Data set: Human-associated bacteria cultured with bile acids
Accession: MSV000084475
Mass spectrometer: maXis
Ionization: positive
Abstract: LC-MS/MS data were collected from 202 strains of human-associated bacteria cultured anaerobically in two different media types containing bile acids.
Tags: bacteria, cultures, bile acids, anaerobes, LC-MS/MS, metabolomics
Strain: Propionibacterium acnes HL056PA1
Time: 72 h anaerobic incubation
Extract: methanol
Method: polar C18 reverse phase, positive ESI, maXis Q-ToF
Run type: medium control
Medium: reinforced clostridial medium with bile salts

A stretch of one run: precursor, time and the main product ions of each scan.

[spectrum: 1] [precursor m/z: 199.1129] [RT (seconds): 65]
m/z	abundance
166.0632	72
153.1022	165
110.0713	999
86.0978	94
83.0597	60

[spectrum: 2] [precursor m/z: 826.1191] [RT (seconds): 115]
m/z	abundance
623.0312	158
622.0289	999
205.0967	142
189.0747	65
188.0700	355

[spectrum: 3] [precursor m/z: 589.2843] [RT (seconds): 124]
m/z	abundance
540.2687	42
402.2005	75
385.1834	89
384.1936	183
374.1961	48
357.1725	59
339.1651	71
313.1461	62
304.1259	70
303.1314	491
286.1781	55
286.1122	247
285.1221	999
276.1376	46
275.1377	50
268.0892	155
267.1087	111
259.1045	136
257.1260	72
240.1014	64
226.1170	49
214.0814	47
203.0847	54
202.0828	562
198.0897	61
188.1123	87
187.1073	644
185.0480	48
155.1199	44
115.0528	56

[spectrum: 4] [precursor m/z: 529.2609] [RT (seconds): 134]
m/z	abundance
489.0150	159
470.1974	154
457.2284	159
437.1462	144
432.2040	134
357.1791	152
354.1763	164
353.2071	243
343.1781	225
341.2395	162
341.2045	144
331.1607	220
284.1242	152
268.1658	182
257.1234	197
255.1064	142
251.1650	137
246.1053	137
244.1317	283
241.1206	172
216.0961	197
212.1078	334
195.1149	137
189.0896	240
187.1092	999
187.0723	170
186.1315	195
159.0771	180
155.0820	491
139.0509	200
129.0982	207
127.0879	491
115.0846	192
113.0694	220
110.0716	278
84.0470	303

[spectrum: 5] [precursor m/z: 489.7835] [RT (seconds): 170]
m/z	abundance
454.2450	61
453.2474	260
437.2172	74
436.2206	44
425.2553	270
420.1885	48
370.1775	46
357.1881	105
356.1958	91
341.1628	102
340.1613	592
327.2099	188
326.2065	802
313.1655	54
312.1656	87
280.1671	51
276.1392	45
263.1452	58
243.1415	43
243.1086	95
230.1588	150
229.1540	999
226.1197	411
215.1382	61
201.1241	152
200.1377	58
198.1205	79
174.1298	56
173.1291	500
141.1057	42
136.0741	103
86.0965	303

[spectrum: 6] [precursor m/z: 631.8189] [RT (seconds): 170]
m/z	abundance
610.3454	70
609.3409	112
585.2684	81
399.2031	75
376.1855	205
371.1577	105
366.2227	52
365.2200	170
343.1650	87
341.1474	99
337.2228	191
279.1320	46
261.1570	41
261.1246	247
233.1630	56
233.1268	184
231.1151	176
230.1130	999
217.1293	41
213.0881	130
183.1496	82
155.0818	54
136.0785	69
133.0600	51
120.0825	72
116.0726	47

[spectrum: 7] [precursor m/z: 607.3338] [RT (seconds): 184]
m/z	abundance
595.3286	44
594.3202	54
497.2681	40
408.1959	51
365.2203	136
338.2276	63
337.2232	220
261.1247	59
252.1301	79
245.1261	71
231.1180	144
230.1141	999
229.1521	57
217.1350	68
213.1604	61
213.0836	45
186.1701	43
185.1661	122
183.1518	145
155.0834	43
136.0756	112
129.1050	44
121.0894	40
86.0983	79

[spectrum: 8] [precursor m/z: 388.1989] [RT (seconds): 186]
m/z	abundance
384.6676	256
369.6786	130
369.1702	206
368.6728	390
361.6616	390
360.6694	109
360.1587	112
359.1752	137
350.1021	97
348.0855	150
347.1031	105
320.1395	174
311.1412	144
305.1530	112
297.1427	320
258.1237	102
245.1151	120
210.1066	112
177.1001	102
171.1484	999
129.0629	115
120.0791	237
86.0971	252

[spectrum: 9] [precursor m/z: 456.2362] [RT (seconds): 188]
m/z	abundance
439.1883	90
415.1841	54
405.4926	50
405.2103	201
399.2016	59
391.9288	67
384.1440	41
383.2274	125
381.8402	43
338.7421	50
325.6672	44
325.1658	100
324.1569	51
292.1405	45
292.1189	70
258.1049	62
235.1433	655
229.1531	56
218.1377	51
215.1384	87
186.9040	54
158.9093	44
137.0790	122
136.0757	999
129.1007	68
91.0536	125

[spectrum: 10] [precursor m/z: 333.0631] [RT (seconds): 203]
m/z	abundance
333.0624	999
312.0880	38
298.9978	85
291.1485	75
281.9324	138
266.9497	67
265.1928	69
259.9501	44
256.1250	58
250.0026	100
231.8928	44
220.0665	96
195.0963	60
194.9551	69
194.0246	96
177.0524	86
171.0043	77
170.0657	86
168.9701	71
159.0899	61
132.0787	75
130.0657	244
84.0792	71
84.0457	52

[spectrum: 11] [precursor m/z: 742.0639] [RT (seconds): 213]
m/z	abundance
719.3899	94
669.3705	84
666.6906	242
666.3501	541
666.0248	304
634.3284	82
633.8295	119
633.6691	152
627.9995	89
617.3179	82
614.7146	94
590.1998	80
542.7103	97
522.2976	90
475.2479	391
442.2314	90
436.1651	100
422.7071	80
371.1680	114
355.1623	85
313.1584	94
304.1724	77
239.1330	82
231.1758	79
228.1305	294
221.0889	80
211.1630	77
201.1433	254
200.1388	999
195.1186	107
183.1117	140
180.0726	90
159.0732	77
155.1180	115
86.0976	150
84.0667	79

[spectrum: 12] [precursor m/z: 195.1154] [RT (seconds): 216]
m/z	abundance
180.9136	53
170.9646	61
136.0490	46
135.0443	999
107.0490	472
106.0671	51
100.0762	50
82.9912	56
79.0570	67

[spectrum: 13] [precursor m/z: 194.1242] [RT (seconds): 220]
m/z	abundance
192.1013	66
165.0339	40
163.0398	43
153.0693	66
150.8662	62
150.0282	60
137.0492	51
135.0441	999
107.0498	546
91.0520	59

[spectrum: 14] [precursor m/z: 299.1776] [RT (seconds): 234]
m/z	abundance
286.9136	53
277.1039	110
269.1089	82
266.9440	87
261.9658	85
253.0470	87
243.0074	103
239.1331	69
234.9367	59
222.9505	114
214.9166	73
214.1117	158
208.0786	85
200.1267	167
183.9223	96
180.9673	59
168.0226	91
162.9206	103
156.8849	89
154.9046	55
140.9179	87
107.0661	80
106.0650	999
101.0770	80

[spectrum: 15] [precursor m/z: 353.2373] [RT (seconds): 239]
m/z	abundance
330.9078	46
308.0308	61
301.1403	72
288.9840	111
284.0681	46
281.9573	76
261.9143	70
261.1319	126
245.9429	96
236.9849	68
235.8146	61
234.1926	244
233.1885	999
217.8862	107
217.1575	236
217.1187	113
198.1267	107
176.9413	89
164.9308	92
156.8927	70
140.0667	85
130.0538	76
118.9830	89
103.0277	87
101.0609	74
89.0041	89

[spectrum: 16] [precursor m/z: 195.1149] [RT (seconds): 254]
m/z	abundance
169.1302	42
136.0475	180
135.0454	999
124.1154	49
108.0511	71
107.0500	315
84.9594	45

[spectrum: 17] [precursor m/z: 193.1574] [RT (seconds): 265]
m/z	abundance
180.0310	83
176.9462	156
168.0708	115
149.0188	94
138.0500	121
136.9487	78
136.0472	142
135.0437	999
132.9279	102
114.1079	137
109.1001	102
108.0513	62
107.0505	585
105.0463	67
97.9372	91
90.9026	99
89.0329	107
79.0587	97

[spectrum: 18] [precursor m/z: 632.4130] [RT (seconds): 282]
m/z	abundance
466.2553	94
465.2519	266
447.2397	170
431.2794	116
374.2765	71
373.2731	205
356.2671	315
355.2629	999
245.1559	47

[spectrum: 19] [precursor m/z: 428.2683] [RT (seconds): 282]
m/z	abundance
411.2182	52
373.2705	59
357.2676	50
356.2657	233
355.2633	999
245.1537	55
213.1645	44
199.1466	52

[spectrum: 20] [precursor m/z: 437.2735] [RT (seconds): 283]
m/z	abundance
434.2897	340
431.2826	108
427.2045	205
425.1682	169
419.2315	82
411.2334	84
410.1897	123
409.1813	481
408.1848	137
406.1505	77
405.1715	118
389.1983	91
389.1475	147
381.1880	111
373.1475	99
367.1487	101
361.3335	137
359.1830	113
356.2657	234
355.2615	999
345.1169	77
335.1595	99
328.1732	111
311.1580	116
269.1900	106
241.2012	96
229.1916	79
228.1870	116
227.1732	77
213.1690	190
205.0735	125
199.1469	142
197.0640	94
160.1182	77
145.0987	99
127.0774	193

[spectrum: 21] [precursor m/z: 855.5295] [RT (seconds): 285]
m/z	abundance
855.5314	999
825.3491	54
791.4138	52
657.2260	93
652.4113	53
651.3896	56
616.8781	60
615.3987	64
609.3513	46
606.8527	46
487.2508	52
483.2540	73
469.2725	70
467.2510	51
466.2598	282
466.1296	52
465.2506	553
456.2765	51
453.3142	40
453.2596	195
451.2433	62
447.2430	367
442.1752	41
432.2775	76
431.2844	140
429.2277	41
420.7339	42
419.2155	46
391.0604	43
356.2597	89
355.2645	107
334.1444	53
230.1132	70
217.0870	41
142.0550	48
129.1071	40

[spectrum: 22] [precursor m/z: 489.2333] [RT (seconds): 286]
m/z	abundance
483.2613	181
466.2586	179
465.2532	999
457.2433	103
456.2408	280
454.2592	156
453.2587	517
447.2398	909
438.2435	96
434.2406	85
433.2420	204
432.2720	90
431.2723	528
429.2312	402
412.7275	135
411.2238	94
393.7179	90
393.2210	92
388.3916	96
375.1896	96
355.2990	129
355.2618	113
338.6609	119
337.2497	96
279.9337	113
262.1052	117
261.0894	106
254.2005	108
253.1971	152
238.1124	106
228.1860	110
223.1471	87
222.9846	108
171.1229	126
95.0877	216
80.9486	282

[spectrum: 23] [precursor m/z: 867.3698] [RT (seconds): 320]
m/z	abundance
455.1704	106
454.1735	179
453.1697	999

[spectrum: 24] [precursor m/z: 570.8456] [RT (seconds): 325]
m/z	abundance
569.3126	121
569.2149	87
522.8270	89
512.9923	124
502.8529	82
482.0362	95
479.2110	137
474.9481	155
458.8260	79
444.8463	163
439.3881	97
438.1951	444
438.1561	89
437.2582	113
437.1927	999
437.1213	87
433.9714	82
405.9942	89
391.8426	84
372.8590	121
348.8786	105
344.9505	89
334.8992	87
320.8795	100
316.8947	97
314.9620	97
298.9127	116
296.8756	87
291.9355	97
259.9008	87
256.8939	92
218.9924	158
210.9885	155
158.9691	95
148.9314	97
80.9499	82

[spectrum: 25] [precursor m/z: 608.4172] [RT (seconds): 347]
m/z	abundance
468.2731	108
467.2701	152
450.2649	142
449.2567	310
432.2497	84
431.2466	231
413.2410	50
403.2668	69
359.2910	51
358.2835	419
357.2787	999
321.2588	59
243.2121	59
221.1594	62

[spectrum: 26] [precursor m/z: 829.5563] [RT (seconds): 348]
m/z	abundance
829.5569	97
455.2862	44
438.2682	329
438.1983	83
437.2631	999
437.1923	358
415.2816	97

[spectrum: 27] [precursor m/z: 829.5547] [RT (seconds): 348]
m/z	abundance
829.5582	50
757.5071	45
455.2703	45
438.2679	214
438.2032	45
437.2641	999
437.1949	348
416.2857	42
415.2756	49

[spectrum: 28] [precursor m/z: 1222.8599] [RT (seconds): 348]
m/z	abundance
831.5609	143
830.5593	428
829.5560	999
438.2650	124
437.2643	507

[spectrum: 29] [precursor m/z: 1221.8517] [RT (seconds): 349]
m/z	abundance
831.5649	165
830.5580	527
829.5558	999
826.5530	55
825.5456	136
824.5400	157
823.5475	58
438.2686	173
437.2637	677

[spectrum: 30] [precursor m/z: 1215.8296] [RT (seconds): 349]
m/z	abundance
830.5577	89
829.5542	360
825.5430	132
824.5410	508
823.5395	999
437.2639	188

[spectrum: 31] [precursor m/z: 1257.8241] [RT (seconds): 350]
m/z	abundance
865.5375	50
476.2418	85
475.2393	341
474.2427	323
473.2404	999

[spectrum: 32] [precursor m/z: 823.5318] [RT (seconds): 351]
m/z	abundance
823.5404	999
791.5605	26
757.4764	35
754.3383	26
707.0577	45
628.4047	31
627.8976	154
627.4014	233
619.2398	31
618.3857	55
608.3746	25
596.3253	22
549.2479	20
480.2100	26
468.2683	73
467.2661	74
451.2645	28
450.2520	30
449.2520	129
442.9898	21
437.2652	134
437.2026	32
435.2430	37
434.2521	23
434.2047	21
432.2769	84
432.2494	61
431.2560	232
430.2286	31
417.1781	23
416.2791	66
409.2544	23
357.2742	53
341.1820	27
249.0366	23
86.0629	41

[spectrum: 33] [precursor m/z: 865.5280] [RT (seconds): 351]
m/z	abundance
845.5406	88
843.9666	61
826.5495	90
825.5364	65
809.0231	98
766.1796	69
759.5215	69
757.4625	71
741.2129	71
655.8666	104
573.2476	82
477.2870	84
476.2360	123
475.2453	364
474.2456	499
473.2408	999
471.2564	77
467.2059	96
462.2571	59
460.8777	86
455.2813	50
445.3024	121
437.2731	142
420.6692	58
397.2211	54
357.2788	67
311.0061	67
295.1560	58
248.1213	82
240.1309	88
227.1312	84
205.0986	58
173.1293	69
136.0759	77
82.9413	61
80.9468	213

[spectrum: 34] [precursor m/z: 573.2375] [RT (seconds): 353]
m/z	abundance
549.1959	78
539.2348	43
530.1527	47
525.3387	41
512.0276	43
507.1566	47
506.2601	67
505.2499	142
495.2762	51
487.7049	43
468.2696	67
467.2021	47
456.2638	44
438.2610	316
437.3145	65
437.2650	999
431.2487	47
421.2624	47
415.2979	44
373.1995	48
366.8809	51
345.1584	65
300.1199	58
248.9630	52
210.9271	48

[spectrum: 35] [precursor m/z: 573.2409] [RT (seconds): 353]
m/z	abundance
561.1547	42
547.2415	67
533.2153	51
531.1646	42
530.2061	55
507.2737	46
506.2455	42
505.2522	136
459.8677	49
449.2607	47
440.2819	63
439.2659	51
438.2666	352
437.2614	999
437.1811	44
431.2456	104
410.8799	69
312.8856	52
300.8896	42
236.1702	50
184.0686	63
178.0814	47
177.0559	61
158.9638	52
135.0788	42
80.9492	42

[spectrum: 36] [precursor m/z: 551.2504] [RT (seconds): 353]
m/z	abundance
549.1646	61
520.3669	58
512.2385	60
505.3203	46
505.2496	214
456.2642	60
455.2632	53
450.2556	84
450.2228	47
449.2560	53
439.2700	100
438.2655	308
437.2636	999
433.2922	93
432.2508	64
431.9840	41
416.2927	63
415.2863	63
397.8335	43
315.1805	56
296.8996	47
264.9654	87
254.9059	76
233.1002	50
226.9484	50
158.9608	133
158.0878	64
155.0815	76
141.0470	51

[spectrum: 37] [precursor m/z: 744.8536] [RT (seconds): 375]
m/z	abundance
742.3411	63
739.4339	92
722.7783	88
698.8930	49
645.3103	128
602.7540	49
583.9535	92
557.9980	79
547.2516	67
544.3358	63
543.0397	47
521.2706	83
495.8729	88
486.9181	45
457.8257	99
453.1895	97
451.9297	52
442.3072	63
426.8222	61
415.9791	45
412.7751	61
378.9166	159
375.1458	70
362.9209	99
342.8935	72
336.9250	222
336.7923	85
278.9218	92
268.9675	49
264.9275	115
252.8770	58
237.1107	94
226.9517	110
200.9508	999
158.9621	144
120.0014	119

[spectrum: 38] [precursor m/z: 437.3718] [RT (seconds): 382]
m/z	abundance
404.3222	564
402.3299	371
386.3103	999
385.3342	691
357.1450	371
347.3234	512
322.1368	525
315.2318	525
303.2395	397
300.9749	307
297.1693	346
281.1807	564
269.1882	410
252.9113	512
251.0830	512
235.0657	448
232.9144	282
229.1659	333
227.0583	435
220.1421	487
201.1633	474
199.1482	295
193.1727	768
172.1424	550
171.1174	512
157.1025	282
149.1382	474
147.1151	691
145.1022	653
137.0966	564
119.0884	435
109.1056	717
91.0546	371
90.9746	564
81.0733	794

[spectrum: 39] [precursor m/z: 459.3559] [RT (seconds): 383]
m/z	abundance
459.3549	999
457.3511	78
457.1670	74
441.3204	59
411.1699	68
404.2896	55
401.3524	87
373.2361	55
311.2896	85
277.1770	91
276.0455	53
256.9729	93
186.9216	68
184.8894	44
167.1130	119
158.9611	85
128.9523	49

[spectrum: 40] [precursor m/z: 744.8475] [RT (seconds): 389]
m/z	abundance
679.4554	65
675.0020	68
664.0488	82
624.0195	61
601.4581	63
585.2012	53
582.9906	56
556.7925	70
555.2145	58
554.7888	65
537.8320	82
487.2715	56
472.8372	49
469.2422	53
467.9653	58
417.0434	95
415.2878	53
406.9254	88
404.9132	251
404.8248	91
362.9313	72
358.8468	68
352.8218	51
346.7966	56
336.9234	376
326.8943	70
296.8919	54
283.1797	56
268.9714	68
264.9231	61
226.9434	86
212.0573	60
200.9521	999
159.9682	56
128.9511	74
119.9518	56
